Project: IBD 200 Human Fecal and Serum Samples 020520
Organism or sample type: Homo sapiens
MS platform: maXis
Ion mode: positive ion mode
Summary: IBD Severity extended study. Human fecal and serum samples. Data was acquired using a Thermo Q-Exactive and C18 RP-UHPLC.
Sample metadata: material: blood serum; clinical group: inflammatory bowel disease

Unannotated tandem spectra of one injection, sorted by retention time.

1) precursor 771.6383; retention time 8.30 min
184.0751	100
768.5796	18
771.6345	14
758.5676	11
385.2782	10
760.5855	8
769.5978	8
767.5748	6
633.5224	4

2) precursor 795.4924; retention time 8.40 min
184.0746	100
795.4839	28
792.5909	7
185.0793	5

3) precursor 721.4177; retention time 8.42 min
184.0758	100
721.4117	89
542.4930	46
666.4880	46
133.0888	18
543.4993	12
89.0630	11
667.4895	8
576.5017	7
146.9850	7
577.5112	6
177.1152	6
191.1296	6
134.0910	6
635.8988	5
253.1621	5
710.4399	5
578.5235	4

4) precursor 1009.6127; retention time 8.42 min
1009.6001	100
780.5574	10
782.5493	9
89.0626	7
806.5685	7
752.5582	6
593.3337	5
809.6447	5
832.5765	5

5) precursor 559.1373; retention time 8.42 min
123.0442	100
223.0646	81
557.3766	81
264.2705	78
319.1983	68
556.1873	63
356.0759	60
357.0739	56
457.2819	54

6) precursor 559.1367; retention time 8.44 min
559.1306	100
357.0685	4
281.1694	3
223.0634	2
268.0129	2
355.0650	2
335.1905	2
287.0077	2
281.0500	2
356.0740	2

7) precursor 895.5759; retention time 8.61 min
895.5737	100
834.5978	12
782.5606	9
780.5498	7
781.5573	5
723.4900	4
806.5563	4
783.5606	4
146.9865	4
633.5711	4
87.0491	3
835.6971	3
838.6951	3
892.5766	3
833.5869	3
811.6954	3
629.5514	3
807.5723	3

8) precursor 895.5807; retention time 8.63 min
895.5712	100
184.0743	6
893.5625	5
780.5577	4
835.6729	4
782.5653	3
781.5509	3
806.5694	3
837.6796	3
834.5845	2
783.5717	2
836.6006	2
177.1142	2
832.5806	2
835.5975	2
892.5617	2
779.6097	2
833.6515	2

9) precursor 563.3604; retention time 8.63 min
563.3571	100
339.2512	23
478.3316	4
340.2570	4
321.1735	2
561.1308	2

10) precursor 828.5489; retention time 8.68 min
184.0752	100
774.5734	10
649.5156	7
828.5477	7
185.0789	7
146.9828	6
826.5154	6
773.5089	5
86.0990	4

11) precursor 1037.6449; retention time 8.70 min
1037.6378	100
781.5526	11
806.5804	10
780.5540	9
778.5412	7
782.5812	6
1035.6251	6
804.5416	5
836.6196	5
413.2178	5

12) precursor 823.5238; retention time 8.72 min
184.0751	100
823.5173	85
185.0803	8
133.0874	7
819.6050	6
146.9872	5
820.6316	5
764.5785	5
